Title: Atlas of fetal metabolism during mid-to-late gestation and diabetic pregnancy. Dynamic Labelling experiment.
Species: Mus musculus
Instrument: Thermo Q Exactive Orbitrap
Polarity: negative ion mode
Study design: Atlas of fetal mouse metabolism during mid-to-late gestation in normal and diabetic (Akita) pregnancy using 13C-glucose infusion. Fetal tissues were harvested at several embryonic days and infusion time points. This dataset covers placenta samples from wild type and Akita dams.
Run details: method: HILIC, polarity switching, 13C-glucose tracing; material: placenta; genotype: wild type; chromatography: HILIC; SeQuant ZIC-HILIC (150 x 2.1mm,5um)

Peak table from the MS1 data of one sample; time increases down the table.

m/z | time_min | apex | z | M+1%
94.9791 | 0.83 | 1.2e6 | - | -
283.2629 | 1.57 | 3.5e7 | 1 | 20
281.2473 | 1.57 | 1.3e7 | 1 | 19
327.2314 | 1.57 | 7.8e6 | 1 | 24
303.2315 | 1.57 | 7.5e6 | 1 | 21
311.1673 | 1.57 | 2.5e6 | 1 | 17
885.5458 | 1.57 | 2.2e6 | 1 | 52
325.1828 | 1.57 | 2.1e6 | 1 | 17
485.2801 | 1.57 | 1.2e6 | 1 | 34
834.5253 | 1.57 | 1.1e6 | 1 | 52
265.1468 | 1.57 | 9.6e5 | 1 | 11
339.1982 | 1.57 | 9.3e5 | - | -
297.1516 | 1.57 | 8.7e5 | - | -
329.2469 | 1.57 | 8.7e5 | - | -
305.2472 | 1.57 | 7.6e5 | - | -
331.2627 | 1.57 | 5.7e5 | - | -
307.2628 | 1.57 | 5.5e5 | - | -
810.5256 | 1.57 | 5.3e5 | 1 | 56
865.4986 | 1.57 | 5.3e5 | 1 | 54
786.5264 | 1.57 | 5.1e5 | 1 | 52
291.1232 | 1.57 | 5.1e5 | 2 | 38
248.0789 | 1.57 | 5.1e5 | - | -
857.5145 | 1.57 | 4.5e5 | - | -
293.1767 | 1.57 | 2.6e5 | - | -
255.2317 | 1.63 | 5.9e7 | 1 | 17
227.2004 | 1.63 | 2.9e7 | 1 | 14
279.2317 | 1.63 | 1.3e7 | 1 | 19
253.2161 | 1.63 | 2.6e6 | 1 | 16
447.1321 | 1.63 | 1.9e6 | 1 | 23
199.1688 | 1.63 | 1.7e6 | 1 | 13
277.2161 | 1.63 | 9.6e5 | - | -
269.2475 | 1.63 | 7.6e5 | - | -
241.2160 | 1.63 | 7.6e5 | - | -
297.2420 | 1.63 | 6.5e5 | - | -
301.2158 | 1.63 | 5.0e5 | - | -
271.2268 | 1.63 | 4.8e5 | - | -
269.2112 | 1.63 | 4.7e5 | - | -
555.2698 | 1.63 | 4.2e5 | - | -
213.1845 | 1.63 | 3.9e5 | - | -
299.2577 | 1.63 | 3.3e5 | - | -
185.1532 | 1.63 | 3.1e5 | - | -
239.0660 | 1.63 | 2.9e5 | - | -
157.1218 | 1.68 | 3.3e6 | 1 | 9
619.2857 | 1.68 | 1.4e6 | 1 | 33
171.1374 | 1.68 | 9.9e5 | 1 | 11
599.3172 | 1.68 | 8.5e5 | - | -
524.2966 | 1.68 | 5.3e5 | - | -
568.2649 | 1.68 | 4.9e5 | - | -
746.5099 | 1.68 | 3.6e5 | 1 | 58
762.5041 | 1.68 | 2.5e5 | - | -
722.5098 | 1.68 | 2.4e5 | - | -
790.5355 | 1.68 | 2.3e5 | - | -
143.1061 | 1.74 | 3.6e6 | 1 | 7
336.3260 | 1.74 | 2.8e5 | - | -
253.1432 | 1.74 | 2.7e5 | - | -
571.2860 | 1.74 | 2.4e5 | - | -
155.1061 | 1.74 | 2.2e5 | - | -
840.5353 | 1.74 | 2.1e5 | 1 | 46
280.2631 | 1.79 | 2.2e8 | 1 | 19
278.2478 | 1.79 | 2.5e7 | 1 | 18
254.2477 | 1.79 | 1.3e7 | 1 | 17
282.2787 | 1.79 | 6.6e6 | 1 | 20
292.2269 | 1.79 | 3.4e6 | 1 | 20
361.2002 | 1.79 | 1.8e6 | - | -
296.2581 | 1.79 | 1.5e6 | 1 | 18
205.1583 | 1.79 | 1.3e6 | - | -
199.0055 | 1.79 | 1.3e6 | - | -
842.5513 | 1.79 | 1.2e6 | 1 | 43
480.3071 | 1.79 | 1.1e6 | 1 | 26
321.0422 | 1.79 | 1.1e6 | - | -
818.5518 | 1.79 | 1.0e6 | 1 | 45
308.2946 | 1.79 | 8.3e5 | 1 | 22
524.2756 | 1.79 | 7.7e5 | - | -
294.2423 | 1.79 | 7.7e5 | - | -
405.2625 | 1.79 | 7.1e5 | - | -
324.2530 | 1.79 | 5.9e5 | - | -
866.5513 | 1.79 | 5.7e5 | 1 | 55
242.1748 | 1.79 | 5.7e5 | - | -
500.2754 | 1.79 | 5.4e5 | - | -
70.0658 | 1.79 | 5.2e5 | - | -
243.1701 | 1.79 | 4.9e5 | - | -
870.5823 | 1.79 | 4.3e5 | 1 | 57
276.2325 | 1.79 | 4.2e5 | - | -
478.2917 | 1.79 | 3.9e5 | 1 | 23
868.5657 | 1.79 | 3.5e5 | 1 | 48
464.3121 | 1.79 | 3.4e5 | - | -
462.2968 | 1.79 | 3.3e5 | - | -
792.5363 | 1.79 | 3.3e5 | 1 | 39
310.2370 | 1.79 | 2.5e5 | - | -
310.3096 | 1.79 | 2.1e5 | - | -
763.5572 | 1.83 | 1.7e6 | 1 | 46
436.2812 | 1.83 | 1.2e6 | - | -
452.2761 | 1.83 | 1.2e6 | - | -
129.0904 | 1.83 | 1.2e6 | - | -
226.2162 | 1.83 | 9.3e5 | - | -
514.2813 | 1.83 | 6.6e5 | - | -
820.5666 | 1.83 | 5.5e5 | 1 | 49
761.5415 | 1.83 | 5.4e5 | 1 | 40
417.1536 | 1.83 | 5.0e5 | - | -
846.5825 | 1.83 | 4.6e5 | 1 | 46
377.2678 | 1.83 | 4.5e5 | - | -
794.5514 | 1.83 | 3.0e5 | 1 | 42
431.1322 | 1.83 | 2.5e5 | - | -
476.2752 | 1.83 | 2.2e5 | - | -
584.3540 | 1.89 | 8.4e6 | 1 | 30
437.2653 | 1.89 | 2.6e6 | - | -
313.1181 | 1.89 | 1.5e6 | 1 | 18
582.3386 | 1.89 | 1.2e6 | 1 | 29
165.0391 | 1.89 | 4.3e5 | - | -
134.0595 | 1.89 | 3.7e5 | - | -
556.3227 | 1.94 | 1.4e7 | 1 | 28
129.0541 | 1.94 | 7.8e6 | - | -
409.2341 | 1.94 | 5.5e6 | 1 | 21
115.0748 | 1.94 | 3.5e6 | - | -
407.2783 | 1.94 | 1.5e6 | - | -
580.3228 | 1.94 | 1.5e6 | - | -
435.2497 | 1.94 | 1.3e6 | - | -
267.1127 | 1.94 | 5.2e5 | - | -
112.9840 | 1.94 | 4.8e5 | - | -
483.1137 | 1.94 | 4.1e5 | - | -
170.1170 | 1.94 | 3.1e5 | - | -
131.0698 | 1.99 | 3.8e6 | - | -
135.0435 | 1.99 | 2.4e6 | 1 | 8
202.1070 | 1.99 | 1.7e6 | - | -
172.0963 | 1.99 | 8.0e5 | - | -
345.2053 | 1.99 | 4.7e5 | - | -
225.1845 | 1.99 | 4.0e5 | - | -
378.2397 | 1.99 | 3.4e5 | - | -
172.9898 | 2.04 | 8.5e6 | 1 | 6
115.0385 | 2.04 | 1.5e6 | - | -
228.9304 | 2.04 | 1.3e6 | - | -
186.1120 | 2.04 | 9.2e5 | - | -
192.0650 | 2.04 | 7.4e5 | - | -
178.0494 | 2.04 | 7.1e5 | - | -
152.0700 | 2.04 | 4.3e5 | - | -
201.1118 | 2.04 | 3.1e5 | - | -
144.0439 | 2.04 | 2.9e5 | - | -
451.0878 | 2.04 | 2.5e5 | - | -
136.0388 | 2.04 | 2.3e5 | - | -
277.9234 | 2.04 | 2.2e5 | - | -
400.8658 | 2.10 | 5.3e5 | - | -
334.8946 | 2.10 | 4.8e5 | - | -
294.9021 | 2.10 | 4.4e5 | - | -
138.0544 | 2.10 | 2.7e5 | - | -
218.1020 | 2.16 | 2.2e6 | 1 | 9
94.9790 | 2.21 | 1.5e6 | - | -
210.0063 | 2.21 | 8.2e5 | 1 | 5
148.9993 | 2.27 | 4.9e5 | 1 | 3
134.0456 | 2.38 | 3.4e5 | 1 | 4
76.9685 | 2.49 | 3.2e5 | - | -
83.0235 | 2.61 | 2.9e5 | - | -
204.0651 | 2.67 | 7.6e5 | 1 | 10
121.0391 | 2.67 | 5.2e5 | 1 | 5
125.0340 | 2.78 | 2.8e5 | 1 | 6
103.0385 | 2.89 | 1.1e6 | 1 | 4
89.0228 | 2.89 | 9.1e5 | - | -
212.0008 | 2.95 | 3.7e6 | 1 | 8
92.0329 | 2.95 | 5.3e5 | - | -
189.0324 | 2.95 | 2.9e5 | 1 | 6
160.0598 | 3.01 | 2.3e5 | 1 | 8
166.0164 | 3.06 | 3.0e6 | 1 | 4
90.0262 | 3.06 | 8.2e5 | - | -
111.0184 | 3.06 | 4.5e5 | - | -
130.0493 | 3.11 | 2.7e5 | - | -
181.0490 | 3.22 | 1.5e6 | 1 | 9
196.0269 | 3.22 | 2.4e5 | - | -
92.0328 | 3.28 | 3.2e7 | 1 | 0
111.0183 | 3.28 | 2.0e6 | 1 | 5
89.0228 | 3.39 | 1.8e8 | 1 | 0
134.0455 | 3.39 | 1.8e6 | 1 | 6
90.0261 | 3.45 | 1.1e7 | 1 | 11
89.0254 | 3.45 | 1.2e6 | 1 | 12
89.0141 | 3.45 | 2.3e5 | - | -
92.0328 | 3.50 | 4.4e7 | 1 | 0
89.0203 | 3.50 | 1.3e6 | 1 | 6
87.0072 | 3.50 | 7.6e5 | 1 | 6
89.0131 | 3.50 | 2.3e5 | - | -
89.0258 | 3.55 | 1.1e6 | 1 | 14
189.0539 | 3.55 | 7.2e5 | 1 | 6
89.0267 | 3.55 | 4.1e5 | - | -
89.0276 | 3.55 | 2.5e5 | - | -
89.0228 | 3.61 | 1.8e8 | 1 | 6
187.0403 | 3.61 | 8.2e6 | 1 | 10
190.0503 | 3.61 | 3.1e6 | 1 | 5
186.0439 | 3.61 | 2.0e6 | 1 | 12
221.0108 | 3.61 | 5.1e5 | - | -
92.0297 | 3.61 | 3.7e5 | - | -
193.0604 | 3.61 | 2.9e5 | - | -
94.9790 | 3.67 | 1.5e6 | - | -
152.0006 | 3.77 | 4.8e6 | 1 | 3
119.0334 | 3.77 | 4.1e5 | - | -
164.0701 | 3.83 | 1.9e7 | 1 | 10
147.0435 | 3.83 | 1.6e6 | - | -
146.9644 | 3.83 | 6.6e5 | - | -
112.0500 | 3.83 | 3.2e5 | 1 | 4
111.0184 | 3.98 | 1.3e6 | 1 | 5
155.0082 | 3.98 | 2.9e5 | 1 | 9
217.0815 | 3.98 | 2.5e5 | 1 | 12
243.0608 | 4.04 | 2.8e5 | 1 | 9
126.9034 | 4.04 | 2.7e5 | - | -
157.0115 | 4.09 | 5.8e5 | 1 | 5
135.0295 | 4.15 | 3.2e6 | 1 | 5
128.0337 | 4.20 | 4.2e6 | 1 | 5
130.0856 | 4.26 | 1.8e7 | 1 | 0
146.0442 | 4.26 | 2.1e6 | 1 | 5
160.0598 | 4.26 | 4.1e5 | 1 | 6
190.0493 | 4.26 | 3.3e5 | 1 | 10
116.0337 | 4.26 | 3.2e5 | 1 | 4
124.9898 | 4.31 | 2.2e6 | 1 | 2
189.0388 | 4.31 | 9.3e5 | 1 | 8
193.0701 | 4.37 | 2.1e6 | 1 | 7
131.0890 | 4.37 | 1.3e6 | 1 | 2
142.0856 | 4.37 | 4.5e5 | 1 | 7
337.0425 | 4.37 | 3.7e5 | 1 | 13
185.0204 | 4.37 | 2.6e5 | 1 | 5
101.0228 | 4.42 | 2.8e5 | - | -
129.0177 | 4.53 | 5.6e6 | 1 | 5
191.0181 | 4.53 | 2.8e6 | 1 | 6
289.0541 | 4.53 | 3.3e5 | 1 | 10
85.0279 | 4.53 | 3.2e5 | - | -
150.0378 | 4.53 | 2.1e5 | - | -
148.0421 | 4.58 | 5.3e6 | - | -
113.0340 | 4.58 | 2.7e5 | - | -
116.0700 | 4.63 | 1.5e7 | - | -
267.0722 | 4.63 | 1.1e7 | 1 | 11
406.1323 | 4.63 | 2.4e5 | 1 | 19
184.0963 | 4.68 | 8.1e5 | 1 | 9
202.1069 | 4.68 | 3.6e5 | 1 | 12
144.9738 | 4.68 | 3.0e5 | - | -
203.0811 | 4.73 | 8.4e6 | 1 | 12
225.0630 | 4.73 | 5.4e5 | 1 | 12
320.1599 | 4.73 | 3.1e5 | 1 | 19
116.0491 | 4.73 | 2.8e5 | - | -
116.0700 | 4.78 | 1.7e7 | 1 | 5
178.0705 | 4.78 | 2.5e6 | 1 | 6
196.0270 | 4.78 | 5.7e5 | 1 | 6
152.9941 | 4.78 | 5.1e5 | - | -
173.0551 | 4.78 | 2.6e5 | 1 | 8
151.0245 | 4.83 | 6.6e6 | 1 | 5
169.0967 | 4.83 | 2.4e6 | 1 | 8
94.9791 | 4.83 | 2.1e6 | - | -
102.0545 | 4.83 | 4.3e5 | 1 | 4
179.0545 | 4.94 | 7.0e5 | 1 | 7
105.0178 | 4.94 | 5.6e5 | 1 | 4
149.0438 | 4.94 | 2.3e5 | - | -
168.0762 | 4.99 | 3.5e5 | 1 | 7
146.0806 | 5.03 | 5.5e5 | 1 | 6
136.0388 | 5.09 | 4.6e5 | 1 | 7
163.0597 | 5.15 | 2.0e6 | 1 | 6
300.0380 | 5.15 | 9.5e5 | 1 | 9
181.0273 | 5.15 | 5.0e5 | 1 | 5
88.0388 | 5.15 | 4.2e5 | - | -
154.0493 | 5.15 | 3.7e5 | 1 | 8
243.0609 | 5.25 | 1.4e6 | 1 | 10
204.9118 | 5.25 | 4.0e5 | - | -
242.0769 | 5.25 | 3.0e5 | 1 | 10
153.0289 | 5.25 | 2.4e5 | 1 | 7
391.5694 | 5.31 | 2.5e5 | 2 | 30
80.9153 | 5.36 | 7.8e5 | - | -
78.9173 | 5.36 | 6.7e5 | - | -
220.8857 | 5.36 | 6.1e5 | 1 | 2
180.0650 | 5.54 | 7.4e6 | 1 | 10
218.0210 | 5.54 | 9.0e5 | 1 | 9
202.0470 | 5.54 | 3.5e5 | 1 | 9
139.9829 | 5.54 | 3.0e5 | - | -
253.9979 | 5.59 | 3.2e5 | - | -
174.0392 | 5.59 | 2.6e5 | 1 | 5
111.0184 | 5.65 | 5.7e5 | - | -
287.0508 | 5.65 | 5.6e5 | 1 | 10
167.0194 | 5.70 | 2.0e7 | 1 | 5
135.0282 | 5.70 | 1.8e7 | 1 | 4
173.0076 | 5.70 | 2.0e6 | 1 | 6
279.0516 | 5.70 | 1.6e6 | - | -
226.9949 | 5.70 | 1.4e6 | 1 | 5
210.9998 | 5.70 | 1.1e6 | 1 | 6
246.0558 | 5.70 | 4.6e5 | 1 | 7
295.0827 | 5.70 | 3.2e5 | - | -
335.0481 | 5.70 | 3.0e5 | - | -
75.0072 | 5.70 | 3.0e5 | - | -
196.0634 | 5.70 | 2.5e5 | - | -
168.0168 | 5.70 | 2.4e5 | - | -
108.9004 | 5.75 | 2.9e6 | - | -
110.8974 | 5.75 | 2.0e6 | - | -
245.0418 | 5.75 | 1.6e6 | 1 | 6
282.0831 | 5.75 | 1.5e6 | 1 | 9
92.9265 | 5.75 | 1.4e6 | - | -
145.0126 | 5.75 | 1.3e6 | 1 | 5
94.9235 | 5.75 | 9.9e5 | - | -
142.9969 | 5.75 | 8.0e5 | 1 | 5
90.9343 | 5.75 | 6.4e5 | - | -
179.0545 | 5.75 | 4.8e5 | - | -
208.9843 | 5.75 | 3.5e5 | 1 | 6
99.0072 | 5.75 | 3.1e5 | - | -
112.8945 | 5.75 | 3.1e5 | - | -
96.9682 | 5.75 | 2.5e5 | - | -
134.9241 | 5.75 | 2.3e5 | - | -
114.0544 | 5.81 | 5.0e6 | 1 | 5
165.0388 | 5.81 | 6.6e5 | 1 | 7
151.0595 | 5.87 | 5.5e5 | - | -
204.9117 | 5.87 | 4.6e5 | - | -
101.0228 | 5.92 | 2.5e6 | - | -
220.8858 | 5.92 | 2.1e6 | - | -
138.9398 | 5.92 | 9.2e5 | - | -
276.8523 | 5.92 | 4.8e5 | - | -
222.8839 | 5.92 | 3.1e5 | - | -
358.7976 | 5.92 | 3.0e5 | - | -
374.7713 | 5.92 | 2.6e5 | - | -
156.9504 | 5.92 | 2.5e5 | - | -
173.0916 | 5.97 | 3.2e6 | 1 | 7
292.8263 | 5.97 | 5.5e5 | - | -
169.0966 | 6.02 | 6.7e5 | 1 | 8
141.0653 | 6.02 | 4.4e5 | - | -
87.0071 | 6.02 | 4.1e5 | - | -
238.8578 | 6.07 | 8.7e5 | - | -
141.0152 | 6.07 | 5.3e5 | - | -
102.0544 | 6.07 | 4.9e5 | - | -
300.9355 | 6.07 | 2.7e5 | - | -
360.8730 | 6.07 | 2.7e5 | - | -
71.0123 | 6.07 | 2.6e5 | - | -
278.9277 | 6.07 | 2.2e5 | - | -
195.0494 | 6.12 | 4.8e7 | 1 | 7
222.0968 | 6.12 | 3.4e6 | 1 | 8
160.9478 | 6.12 | 2.9e6 | 1 | 2
156.9892 | 6.12 | 2.4e6 | 1 | 4
200.9791 | 6.12 | 2.3e6 | 1 | 5
262.1284 | 6.12 | 1.6e6 | 1 | 12
241.0106 | 6.12 | 1.3e6 | 1 | 9
180.0052 | 6.12 | 9.8e5 | 1 | 8
73.0280 | 6.12 | 9.4e5 | - | -
177.0389 | 6.12 | 9.4e5 | - | -
276.8911 | 6.12 | 9.1e5 | 1 | 6
346.0528 | 6.12 | 8.9e5 | 1 | 14
572.0770 | 6.12 | 8.3e5 | 1 | 19
290.0869 | 6.12 | 7.2e5 | 1 | 11
146.0806 | 6.12 | 6.4e5 | - | -
198.9999 | 6.12 | 6.1e5 | - | -
233.0054 | 6.12 | 5.9e5 | - | -
238.9351 | 6.12 | 5.6e5 | - | -
376.8468 | 6.12 | 4.8e5 | - | -
83.0123 | 6.12 | 4.6e5 | - | -
128.0699 | 6.12 | 4.5e5 | - | -
226.0108 | 6.12 | 3.6e5 | - | -
197.0206 | 6.12 | 3.6e5 | - | -
256.9458 | 6.12 | 3.6e5 | - | -
225.0366 | 6.12 | 3.0e5 | - | -
378.9223 | 6.12 | 2.9e5 | - | -
294.9016 | 6.12 | 2.6e5 | - | -
260.9172 | 6.12 | 2.5e5 | - | -
338.8911 | 6.12 | 2.5e5 | - | -
138.9786 | 6.12 | 2.2e5 | - | -
184.9842 | 6.12 | 2.2e5 | - | -
101.0228 | 6.17 | 1.2e7 | 1 | 4
308.0973 | 6.17 | 1.0e7 | 1 | 12
158.1170 | 6.17 | 6.2e6 | 1 | 8
99.0436 | 6.17 | 1.6e6 | - | -
160.0962 | 6.17 | 6.8e5 | - | -
220.1176 | 6.17 | 5.3e5 | 1 | 9
134.0456 | 6.17 | 4.8e5 | - | -
144.1013 | 6.17 | 4.7e5 | - | -
292.0662 | 6.17 | 4.6e5 | - | -
74.0231 | 6.17 | 4.4e5 | - | -
298.1128 | 6.17 | 3.9e5 | - | -
170.0442 | 6.17 | 3.5e5 | - | -
79.9552 | 6.17 | 3.5e5 | - | -
437.0233 | 6.17 | 3.3e5 | - | -
360.1048 | 6.17 | 3.0e5 | 1 | 13
210.9998 | 6.17 | 2.6e5 | - | -
339.1391 | 6.17 | 2.2e5 | - | -
118.0494 | 6.21 | 2.1e7 | 1 | 4
281.0202 | 6.21 | 1.9e6 | - | -
288.1188 | 6.21 | 5.5e5 | - | -
72.0076 | 6.21 | 5.4e5 | - | -
258.0372 | 6.21 | 5.0e5 | - | -
401.9051 | 6.21 | 4.5e5 | - | -
265.0463 | 6.21 | 3.7e5 | - | -
156.0051 | 6.21 | 2.7e5 | - | -
471.0666 | 6.21 | 2.4e5 | - | -
279.1548 | 6.21 | 2.4e5 | - | -
211.9718 | 6.21 | 2.1e5 | - | -
285.1112 | 6.26 | 4.6e6 | 1 | 8
263.9937 | 6.26 | 3.5e6 | 1 | 8
123.9998 | 6.26 | 9.1e5 | - | -
248.0197 | 6.26 | 6.7e5 | - | -
433.1112 | 6.26 | 5.3e5 | - | -
262.0145 | 6.26 | 4.6e5 | - | -
426.9630 | 6.26 | 4.5e5 | - | -
611.0501 | 6.26 | 4.0e5 | - | -
283.1321 | 6.26 | 2.9e5 | - | -
363.9497 | 6.26 | 2.8e5 | - | -
383.0877 | 6.26 | 2.7e5 | - | -
482.9294 | 6.26 | 2.6e5 | - | -
319.9597 | 6.26 | 2.4e5 | - | -
225.9600 | 6.26 | 2.2e5 | - | -
124.0057 | 6.31 | 5.5e8 | 1 | 0
286.9766 | 6.31 | 4.4e7 | 1 | 4
125.0090 | 6.31 | 1.2e7 | - | -
249.0207 | 6.31 | 9.9e6 | - | -
271.0028 | 6.31 | 5.9e6 | 1 | 4
410.1252 | 6.31 | 5.3e6 | 1 | 12
408.1459 | 6.31 | 4.0e6 | 1 | 15
